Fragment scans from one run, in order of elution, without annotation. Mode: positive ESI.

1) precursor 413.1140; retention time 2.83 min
120.065/64 136.062/1000 137.061/53 162.042/805 163.046/33 203.155/24 281.102/272

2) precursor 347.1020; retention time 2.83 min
99.043/181 112.112/105 116.074/105 136.067/114 142.056/100 142.123/100 167.076/105 185.078/361 185.091/109 188.076/112 199.085/161 199.116/176 203.053/286 220.098/109 249.167/163 301.126/1000 301.136/412 302.134/156

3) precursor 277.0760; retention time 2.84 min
98.106/182 111.056/218 113.078/197 130.083/237 148.041/272 150.055/308 157.112/170 160.120/159 163.055/256 176.106/230 193.110/441 202.101/285 230.100/199 231.078/1000 232.100/168 232.114/261 259.121/418 260.106/440

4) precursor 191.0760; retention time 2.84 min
77.040/187 91.054/283 115.054/266 117.069/243 121.062/377 121.069/340 121.086/392 130.081/221 131.087/289 134.100/486 135.084/461 135.112/188 145.103/514 153.074/194 155.083/229 155.094/209 158.074/1000 174.088/188

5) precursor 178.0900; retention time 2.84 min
55.055/65 77.043/151 91.053/288 95.048/71 96.045/533 108.081/116 116.060/63 119.053/130 120.088/77 123.071/75 132.078/64 133.037/93 135.110/65 138.092/117 148.074/1000 148.083/274 149.083/151 163.096/74

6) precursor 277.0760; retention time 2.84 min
120.045/80 148.042/109 162.094/81 176.101/89 176.114/76 187.090/186 193.109/158 202.100/98 203.082/142 230.091/86 230.106/73 231.077/1000 232.081/92 232.115/83 232.131/75 246.086/167 259.116/398 259.127/206

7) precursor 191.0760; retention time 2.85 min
79.056/126 91.054/387 115.058/162 117.066/104 117.073/175 120.081/110 121.067/1000 121.087/221 121.093/219 129.069/169 130.080/212 131.085/130 134.098/193 135.083/397 145.099/236 155.085/110 158.075/502 173.096/145

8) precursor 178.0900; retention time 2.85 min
77.040/216 83.008/193 83.018/281 93.074/299 96.041/578 96.047/528 96.961/250 108.047/219 108.084/354 135.107/206 136.069/179 136.080/317 138.089/201 148.076/1000 148.086/226 149.085/293 161.107/179 162.095/353

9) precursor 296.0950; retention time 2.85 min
70.064/116 71.050/55 96.057/36 120.085/38 121.026/63 121.034/36 121.087/55 130.097/1000 130.104/356 131.103/43 136.082/44 150.083/33 150.093/50 164.109/38 172.121/34 173.038/35 180.146/44 218.102/34

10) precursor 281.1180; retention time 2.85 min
82.029/111 91.052/120 121.092/121 134.092/113 136.075/146 146.097/109 147.090/1000 147.097/565 149.104/113 162.092/136 163.099/99 180.102/134 181.123/119 192.140/93 203.053/169 204.104/88 208.143/99 236.165/101

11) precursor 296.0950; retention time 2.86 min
70.069/148 108.085/107 120.082/174 121.033/194 121.085/159 130.098/1000 132.082/81 136.074/101 150.090/290 150.101/91 151.072/132 160.076/81 162.096/142 180.139/135 200.080/112 204.146/85 206.120/79 278.171/81

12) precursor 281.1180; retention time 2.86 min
93.075/40 121.065/42 121.103/47 132.056/46 134.102/156 135.084/70 136.076/39 147.092/1000 147.102/194 153.105/49 164.076/71 176.113/40 181.100/46 203.056/47 205.088/49 208.129/44 238.150/57 264.169/50

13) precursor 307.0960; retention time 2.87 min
96.083/514 98.975/578 99.045/770 99.053/453 108.051/977 146.058/687 157.081/727 158.090/563 164.110/492 174.061/469 208.167/641 215.101/445 233.018/1000 247.097/644 262.104/441 264.138/461 289.158/662 290.113/514

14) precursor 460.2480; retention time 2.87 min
72.081/108 86.095/168 86.101/222 129.071/127 130.050/249 147.076/1000 196.139/314 197.129/543 201.129/145 214.156/624 224.138/197 229.119/111 237.161/199 242.154/150 246.146/574 296.199/131 361.326/117 442.257/143

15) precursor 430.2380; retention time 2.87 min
72.083/38 84.045/62 86.098/57 129.064/41 129.110/47 130.045/115 130.052/327 134.109/43 147.077/1000 157.137/158 185.129/399 201.085/50 232.077/46 246.148/283 250.138/38 331.159/43 394.225/61 395.163/39

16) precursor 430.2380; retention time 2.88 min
72.081/79 86.096/157 130.051/515 130.060/130 147.077/1000 157.128/78 157.136/214 185.127/513 185.139/72 187.077/114 199.178/77 228.042/120 229.120/122 246.144/276 246.158/70 269.118/85 273.012/72 279.138/75

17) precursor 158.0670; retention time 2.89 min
70.063/38 89.043/46 91.057/141 103.057/57 115.053/504 115.059/184 116.058/58 116.064/73 117.059/156 118.066/57 128.060/53 129.068/62 130.071/125 142.062/130 143.076/1000 144.071/42 144.084/115 156.078/64

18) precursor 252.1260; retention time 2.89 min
105.071/211 107.048/146 107.073/1000 108.076/128 121.065/181 123.114/124 133.105/110 149.060/389 151.061/292 152.072/195 161.057/149 180.099/116 188.145/127 189.063/174 206.120/270 206.153/138 216.140/104 252.124/138

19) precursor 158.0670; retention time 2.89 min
91.052/63 91.059/182 92.062/61 115.052/374 115.059/282 116.057/94 116.064/91 117.056/90 117.068/60 130.062/43 130.069/51 140.054/58 142.069/130 143.073/1000 144.056/59 144.070/43 144.078/81 156.079/60

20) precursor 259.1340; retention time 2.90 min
77.042/223 98.065/144 100.077/146 107.088/122 111.041/136 112.080/151 114.091/1000 127.053/124 132.973/385 141.064/97 146.100/99 154.158/276 162.094/116 168.103/234 217.113/130 228.114/142 231.100/157 242.126/109

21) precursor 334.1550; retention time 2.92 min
70.067/178 100.079/202 101.024/371 105.072/304 116.106/239 128.070/1000 133.066/223 138.064/172 148.081/175 156.138/357 157.150/185 157.974/323 174.147/180 174.163/301 186.107/262 186.117/299 255.163/180 276.113/298

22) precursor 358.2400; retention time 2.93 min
91.058/125 100.112/466 114.093/1000 146.074/110 163.054/119 196.166/119 209.163/265 213.199/198 223.152/93 227.171/152 228.164/107 245.187/189 252.136/119 252.176/135 253.092/94 298.138/93 322.245/171 340.267/211

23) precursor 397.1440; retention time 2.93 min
102.054/109 121.028/380 121.035/150 124.074/63 130.089/90 130.098/477 142.052/65 156.118/110 197.089/102 200.092/168 221.073/62 282.211/87 296.125/1000 297.128/128 338.120/149 339.132/76 353.141/67 379.214/97

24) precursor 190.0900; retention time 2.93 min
77.043/92 91.054/172 103.055/126 106.081/112 115.056/163 117.077/137 119.074/281 121.064/94 131.087/103 132.076/190 135.088/121 144.080/148 146.098/154 147.105/614 148.115/293 150.056/101 162.094/1000 163.097/163

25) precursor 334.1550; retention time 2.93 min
98.097/254 121.089/146 128.069/1000 128.075/455 133.069/111 136.083/140 146.115/117 153.056/119 156.142/121 158.157/131 174.150/346 186.113/326 186.123/161 192.156/117 195.082/129 209.137/110 248.059/123 256.143/199

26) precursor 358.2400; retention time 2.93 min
97.070/191 100.076/117 100.112/655 114.092/1000 130.086/188 143.118/117 150.092/155 156.140/116 181.090/123 208.103/108 209.166/323 213.199/446 228.158/316 245.182/137 315.101/116 340.264/313 341.209/108 341.243/139

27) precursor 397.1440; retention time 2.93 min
70.068/75 102.053/85 121.027/374 121.034/173 127.076/49 130.098/442 138.058/64 166.090/53 172.100/99 197.097/50 200.097/57 207.089/50 228.127/69 294.094/90 296.125/1000 297.127/106 338.119/76 379.178/64

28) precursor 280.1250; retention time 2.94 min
121.089/289 121.096/52 122.094/33 134.096/1000 135.096/27 135.104/27 179.096/153 180.101/32 201.052/48 202.050/77 262.147/38

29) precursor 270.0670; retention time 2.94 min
77.048/35 79.053/45 83.012/90 100.039/132 100.046/62 107.049/1000 108.053/86 110.077/41 118.050/67 123.080/273 124.115/37 128.036/80 128.071/49 134.061/53 137.097/83 146.064/41 147.077/47 192.140/58

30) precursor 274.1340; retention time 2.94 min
81.071/228 94.066/150 98.098/1000 99.003/128 99.045/593 100.046/174 101.061/955 109.029/328 109.061/104 113.060/243 116.109/165 121.104/135 149.112/148 172.117/102 178.056/389 210.151/146 232.098/156 240.107/126

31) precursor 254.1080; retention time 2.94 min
84.970/167 91.056/216 105.072/180 108.092/127 135.101/135 136.074/232 152.071/1000 153.080/674 162.090/125 180.111/144 181.089/131 187.051/129 190.122/233 190.133/229 192.136/486 192.146/338 206.118/191 219.149/256

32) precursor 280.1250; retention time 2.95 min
121.089/128 134.097/1000 135.099/47 179.094/79 179.102/27 201.054/27 202.050/51

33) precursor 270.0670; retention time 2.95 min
77.038/64 79.057/86 83.017/120 91.054/68 93.072/77 94.070/55 100.040/156 105.074/54 107.050/1000 107.059/186 108.054/118 112.111/84 118.048/93 123.080/282 123.088/64 124.074/75 165.065/120 226.121/66

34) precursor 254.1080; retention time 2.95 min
91.057/163 95.086/158 99.054/157 108.084/142 109.068/213 136.076/362 148.073/147 150.102/185 152.070/1000 153.076/761 154.091/145 173.094/168 190.124/501 192.139/946 193.144/193 206.124/188 218.115/281 219.148/283

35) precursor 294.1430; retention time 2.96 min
84.050/188 86.095/182 108.080/233 120.082/192 122.062/281 136.073/601 136.081/515 137.081/1000 137.089/575 148.122/234 150.074/188 150.081/585 150.089/560 161.106/399 161.116/348 175.108/236 179.099/309 230.170/233

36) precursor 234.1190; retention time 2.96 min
105.075/83 106.063/116 121.092/91 122.094/136 132.084/154 134.096/1000 134.103/619 146.099/188 146.107/83 150.091/114 152.070/954 159.104/224 159.113/196 160.112/112 162.090/124 176.144/83 188.145/268 228.111/107

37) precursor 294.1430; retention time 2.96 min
86.104/171 119.047/222 136.077/1000 136.086/173 137.083/762 137.091/165 146.104/171 150.078/188 150.093/632 161.107/667 170.127/154 178.092/161 191.130/148 192.117/146 200.105/150 212.126/194 233.133/163 276.156/142

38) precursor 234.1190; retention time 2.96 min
91.064/63 94.065/69 105.069/58 107.079/84 120.081/89 134.098/1000 134.124/62 135.106/81 147.088/62 148.120/57 152.068/204 152.076/234 159.108/64 161.102/84 176.106/49 188.144/72 192.100/56 216.139/49

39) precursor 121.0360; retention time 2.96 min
50.014/88 51.023/79 66.046/94 77.039/1000 77.044/234 78.045/445 78.053/125 79.055/171 82.034/62 91.054/112 91.060/166 92.063/70 93.069/90 103.054/133 105.073/141 106.068/237 107.049/76 107.073/135

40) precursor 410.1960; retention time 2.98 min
86.999/663 116.112/802 127.082/500 136.074/602 159.117/480 163.087/1000 171.073/480 174.154/531 180.103/480 209.096/469 217.092/480 248.093/623 259.122/469 350.160/572 350.214/582 351.200/490 366.154/520 367.184/735

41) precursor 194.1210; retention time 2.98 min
93.072/48 95.022/165 95.029/94 106.063/73 107.049/41 107.056/109 107.072/74 120.079/109 121.087/60 122.097/1000 122.106/169 132.080/48 135.045/84 138.060/48 148.082/55 148.113/49 151.020/100 176.112/42

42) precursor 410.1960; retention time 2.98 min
124.046/950 136.076/544 136.094/823 155.041/532 174.156/544 249.145/507 254.124/532 262.104/532 281.145/519 348.231/836 350.168/519 350.203/747 353.148/760 365.230/570 367.274/633 392.205/899 393.133/1000 393.212/975

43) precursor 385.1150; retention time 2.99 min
181.086/516 182.088/31 194.041/102 195.101/36 196.051/31 196.061/33 205.085/24 206.088/49 221.105/59 222.111/81 225.060/160 227.074/60 237.058/1000 238.062/78 239.074/21 295.085/27 295.097/22 326.107/67

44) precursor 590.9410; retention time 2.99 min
327.217/144 348.180/100 466.238/1000 466.733/223 467.752/106 504.943/147 505.298/111 522.781/747 522.805/116 523.272/131 523.285/287 523.779/157 527.275/265 527.766/112 575.623/234 575.958/101 581.621/167 581.966/253

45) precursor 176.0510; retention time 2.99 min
77.042/136 79.054/135 89.040/112 94.066/134 101.039/117 103.055/319 105.069/285 105.075/176 115.056/444 118.043/368 129.035/347 129.042/95 131.045/211 131.051/232 133.065/1000 134.068/98 134.075/97 161.058/377

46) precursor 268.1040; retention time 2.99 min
94.066/45 95.067/59 110.073/229 121.067/711 122.070/1000 124.077/119 135.080/54 137.085/70 145.099/46 156.079/60 163.063/49 166.122/56 178.099/54 191.122/61 206.109/45 208.142/49 250.150/65 250.180/99

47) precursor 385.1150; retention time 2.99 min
181.087/577 182.089/29 191.095/35 194.041/116 195.101/28 196.061/61 206.090/57 207.100/32 221.104/72 222.113/99 225.059/156 227.076/69 234.116/22 237.058/1000 238.063/105 280.102/24 295.095/27 326.109/69

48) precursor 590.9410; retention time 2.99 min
231.066/162 466.240/1000 466.740/789 504.563/148 504.904/134 504.936/143 513.769/166 518.282/151 522.783/852 523.282/368 523.781/137 527.265/184 527.773/327 528.280/207 581.630/235 581.957/314 582.299/216 582.637/152

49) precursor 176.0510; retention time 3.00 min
77.037/128 79.054/115 89.039/106 90.047/153 94.066/116 101.039/286 102.049/135 103.053/380 105.071/482 115.055/698 118.042/570 129.035/534 131.050/473 132.051/112 133.063/1000 133.077/163 160.053/97 161.058/437

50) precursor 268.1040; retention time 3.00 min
93.076/107 107.055/67 110.068/104 110.074/162 110.095/62 112.996/49 121.062/234 121.068/702 122.068/1000 124.114/90 151.062/51 156.074/68 163.077/65 207.112/75 211.997/46 250.180/170 250.194/48 251.090/56

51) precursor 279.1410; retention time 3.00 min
72.045/271 98.098/22 134.097/1000 146.064/399 147.064/24 147.092/120 150.089/24 171.038/32 176.114/35 179.095/143 201.047/849 202.052/104

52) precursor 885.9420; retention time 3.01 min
862.422/5 877.418/7 877.929/6 885.939/1000

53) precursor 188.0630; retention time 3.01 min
77.037/88 85.052/206 93.033/43 104.050/1000 105.058/66 119.073/52 128.059/59 128.072/56 129.070/53 143.087/61 144.048/108 144.087/58 145.078/46 158.096/110 159.105/108 159.112/47 172.112/44 174.102/68

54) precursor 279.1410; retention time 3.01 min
72.044/194 134.097/1000 146.064/265 147.091/107 147.106/22 150.093/24 173.062/24 179.096/106 201.047/659 202.053/43

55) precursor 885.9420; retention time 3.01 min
828.426/9 828.939/5 877.430/6 885.939/1000

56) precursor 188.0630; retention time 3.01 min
68.024/38 77.044/35 85.055/86 96.966/38 104.050/1000 105.074/38 115.056/64 120.080/41 127.053/40 128.064/43 131.081/32 132.065/50 144.090/34 146.071/124 146.080/51 158.098/83 173.117/37 178.060/30

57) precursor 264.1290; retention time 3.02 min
115.075/324 121.090/297 133.087/252 134.098/583 135.105/1000 146.096/216 150.091/206 162.092/188 163.100/647 172.108/236 172.118/358 175.077/306 175.088/267 176.108/892 176.119/197 179.093/261 191.075/227 246.151/650

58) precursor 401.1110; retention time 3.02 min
116.108/107 134.116/63 175.076/164 176.080/114 176.088/132 183.120/73 191.070/591 192.092/82 206.094/1000 207.103/859 208.104/78 222.106/99 222.118/326 237.064/182 265.129/351 289.072/57 297.105/67 358.147/69

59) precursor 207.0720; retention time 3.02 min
84.960/1000 84.966/315 94.070/137 107.075/119 119.086/123 120.082/341 121.032/143 121.089/129 128.057/139 146.096/176 147.071/146 148.077/523 148.112/326 161.061/234 161.068/254 165.079/109 175.101/110 190.125/116

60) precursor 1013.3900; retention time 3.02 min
138.056/83 170.077/82 170.085/159 188.093/682 189.097/46 204.087/121 218.068/75 405.167/50 421.146/308 423.164/142 608.230/1000 609.234/327 610.234/50 702.291/56 778.326/49 811.303/59 911.835/60 912.839/56

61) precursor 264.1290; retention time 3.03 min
115.076/279 120.085/216 132.080/188 134.094/172 134.102/257 135.103/536 135.114/183 160.082/168 163.100/598 172.111/328 176.107/648 179.094/249 187.143/174 190.123/221 218.121/163 218.145/165 228.141/181 246.153/1000

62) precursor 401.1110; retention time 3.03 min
116.108/178 131.056/85 135.089/129 176.083/128 176.092/127 187.112/100 191.072/640 206.094/903 207.103/1000 211.093/115 222.104/121 222.115/91 237.057/171 239.101/126 265.132/175 288.153/102 339.138/91 358.987/93

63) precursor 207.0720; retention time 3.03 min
84.961/1000 107.073/127 108.083/181 120.080/186 121.088/161 123.081/144 128.061/176 133.083/146 147.071/139 147.102/164 148.078/223 148.119/139 149.116/132 160.056/130 161.033/184 161.064/141 162.130/246 165.078/405

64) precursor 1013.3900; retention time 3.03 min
138.055/52 138.062/43 168.063/44 170.082/213 186.084/39 188.093/487 189.095/64 204.089/103 218.073/44 405.157/87 421.141/176 421.159/63 422.158/55 423.165/137 608.233/1000 609.231/220 610.233/56 811.311/74

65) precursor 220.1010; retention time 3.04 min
92.051/58 94.066/76 121.088/104 122.062/60 123.068/71 133.089/52 138.055/1000 145.089/54 146.097/187 147.102/52 158.099/42 160.113/667 161.116/81 174.126/53 175.133/41 178.123/46 204.107/56 205.111/63

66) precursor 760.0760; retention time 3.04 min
110.059/155 126.054/223 138.058/659 168.065/180 170.082/668 171.088/157 188.092/1000 188.104/210 204.085/149 218.064/420 218.072/169 421.144/256 421.161/150 608.230/538 609.241/182 729.775/190 751.271/237 752.262/251

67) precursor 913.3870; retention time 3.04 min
126.050/63 126.061/124 138.054/181 138.066/44 139.066/74 168.067/193 168.077/47 186.075/211 204.086/1000 204.099/300 443.333/65 532.212/57 668.130/44 753.368/82 811.850/41 812.848/41 839.266/48 904.394/52

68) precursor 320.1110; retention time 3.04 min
113.025/203 124.085/261 146.072/172 164.106/243 165.121/160 174.065/221 174.145/160 187.052/178 201.110/258 223.044/166 234.144/317 241.163/197 259.187/201 261.132/313 262.134/1000 262.147/205 276.106/181 303.140/243

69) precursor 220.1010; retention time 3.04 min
92.051/49 94.065/100 121.063/66 121.089/78 131.072/49 132.099/44 138.056/858 145.091/46 146.098/224 147.078/54 148.081/43 158.096/53 159.102/50 160.113/1000 161.117/101 162.124/65 174.126/90 204.100/105

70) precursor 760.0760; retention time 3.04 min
128.071/337 138.052/625 138.062/175 170.076/246 170.084/309 188.096/1000 204.092/393 218.067/217 421.143/183 421.154/249 608.231/505 609.248/266 696.348/171 742.751/156 751.264/446 751.344/204 751.762/437 752.748/194

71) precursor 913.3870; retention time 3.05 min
126.059/144 138.056/287 168.067/123 186.079/219 204.087/1000 329.147/46 435.071/52 507.856/53 508.396/46 533.219/52 615.136/52 650.286/50 682.297/62 710.277/56 739.213/58 827.249/53 842.416/62 913.374/140

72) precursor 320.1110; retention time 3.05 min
113.029/367 113.059/547 119.084/372 120.081/296 121.066/554 133.055/261 140.077/393 156.142/372 164.112/303 176.956/261 185.066/302 201.105/291 262.134/1000 263.139/302 276.167/266 302.191/281 303.136/271 303.192/339

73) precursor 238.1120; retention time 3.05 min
95.055/185 105.067/167 108.047/1000 108.082/159 109.101/172 124.077/271 130.073/155 133.105/208 137.090/179 150.056/465 152.070/708 152.083/264 153.075/204 153.084/398 158.102/159 192.135/153 192.145/186 220.137/239

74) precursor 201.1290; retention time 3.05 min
72.049/95 83.083/137 83.982/125 100.111/1000 100.119/527 101.115/100 115.053/102 117.138/137 119.085/91 130.040/100 142.120/195 143.121/89 144.081/114 145.068/139 159.078/137 159.149/148 173.078/100 174.092/94

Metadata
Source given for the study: cover crops
Preparation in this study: Root exudates analyzed by UPLC coupled to Xevo G2-XS Q-TOF mass spectrometer in fast DDA mode.
Material: root exudate
Dataset: CoverCrop RootExudates LCMS/MS DDA
Keywords: cover crops
